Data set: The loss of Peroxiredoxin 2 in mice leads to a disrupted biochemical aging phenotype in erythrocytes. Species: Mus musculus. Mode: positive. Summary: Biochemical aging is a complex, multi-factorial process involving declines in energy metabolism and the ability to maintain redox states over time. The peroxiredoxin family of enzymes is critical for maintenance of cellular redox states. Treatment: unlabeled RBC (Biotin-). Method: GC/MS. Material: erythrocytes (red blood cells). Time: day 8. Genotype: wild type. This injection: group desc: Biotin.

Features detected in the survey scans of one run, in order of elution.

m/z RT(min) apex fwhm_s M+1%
76.5 12.61 6.1e4 2 -
149.1 12.63 8.2e4 3 -
190.8 12.64 6.0e4 3 -
93.1 12.64 9.0e4 4 -
285.4 12.64 7.0e4 2 -
56.1 12.65 1.2e5 1 -
55.2 12.65 9.6e4 2 -
98.2 12.65 7.7e4 2 -
57.1 12.65 9.0e4 1 -
129.1 12.65 6.8e4 2 -
205.3 12.65 6.0e4 1 -
96.2 12.66 6.3e4 3 -
282.1 12.68 1.3e5 2 -
221.2 12.68 9.5e4 1 -
191.1 12.70 8.6e4 3 -
299.1 12.71 1.3e5 2 -
239.4 12.71 6.0e4 1 -
96.2 12.71 8.9e4 1 -
318.2 12.71 6.9e4 2 -
315.2 12.71 6.2e4 1 -
95.1 12.73 8.4e4 1 -
206.4 12.75 1.5e5 7 -
91.1 12.75 7.1e4 1 -
77.0 12.75 8.7e4 2 -
341.1 12.76 7.6e4 1 20
74.5 12.76 1.2e5 2 -
204.0 12.76 5.9e4 1 -
190.8 12.77 7.4e4 1 -
93.1 12.80 7.8e4 3 -
146.1 12.81 9.5e4 1 -
66.1 12.81 6.2e4 1 -
209.1 12.81 8.8e4 2 -
74.1 12.81 8.2e4 6 -
282.3 12.81 6.5e4 1 -
206.2 12.81 1.1e5 3 -
280.6 12.81 8.0e4 2 -
355.3 12.81 5.9e4 1 -
96.1 12.82 1.2e5 2 -
55.1 12.82 6.3e4 2 -
95.1 12.83 6.6e4 2 -
76.1 12.84 6.0e4 3 -
191.1 12.85 1.2e5 1 -
205.3 12.85 1.0e5 4 -
204.3 12.85 9.3e4 2 -
156.1 12.85 7.9e4 2 -
72.4 12.85 2.0e5 2 -
74.4 12.85 1.7e5 2 -
217.2 12.85 1.2e5 1 24
246.2 12.85 1.2e5 1 -
244.3 12.85 1.1e5 1 -
204.1 12.85 1.1e5 2 -
258.3 12.85 8.6e4 2 24
143.2 12.85 8.5e4 1 -
103.0 12.85 8.1e4 2 -
232.1 12.85 6.5e4 2 -
117.1 12.85 6.3e4 2 -
385.0 12.85 5.9e4 1 -
283.2 12.86 6.4e4 1 -
148.2 12.87 7.8e4 6 -
55.1 12.87 6.1e4 2 -
355.2 12.88 9.9e4 1 17
146.8 12.88 2.0e5 2 -
221.1 12.88 8.0e4 1 -
267.2 12.88 6.5e4 1 23
66.9 12.89 6.2e4 1 -
282.2 12.90 7.8e4 5 -
96.0 12.90 7.4e4 1 -
309.4 12.91 7.2e4 2 -
193.2 12.91 8.8e4 1 -
96.1 12.93 9.1e4 1 -
283.1 12.93 7.5e4 2 -
205.4 12.93 6.3e4 2 -
55.1 12.95 5.9e4 3 -
146.3 12.95 8.0e4 2 -
204.3 12.96 8.5e4 2 -
95.6 12.98 6.3e4 2 -
341.1 13.00 8.6e4 3 -
192.8 13.01 6.2e4 2 -
280.7 13.02 1.0e5 1 -
193.2 13.02 7.0e4 2 -
206.1 13.03 6.8e4 3 -
282.1 13.05 1.0e5 4 -
311.4 13.05 7.6e4 1 -
119.0 13.06 1.6e5 1 -
79.0 13.06 1.3e5 1 -
96.1 13.06 8.4e4 3 -
71.1 13.06 3.0e5 1 -
90.1 13.06 2.4e5 1 -
104.2 13.06 2.2e5 1 -
68.9 13.06 2.0e5 2 -
146.7 13.06 1.9e5 3 -
78.1 13.06 1.6e5 1 -
56.1 13.06 1.4e5 1 -
117.1 13.06 1.4e5 1 -
134.1 13.06 1.4e5 1 -
329.5 13.06 1.0e5 2 -
77.1 13.06 1.0e5 2 -
83.1 13.06 8.7e4 1 -
65.1 13.06 7.3e4 2 -
94.9 13.06 6.9e4 5 -
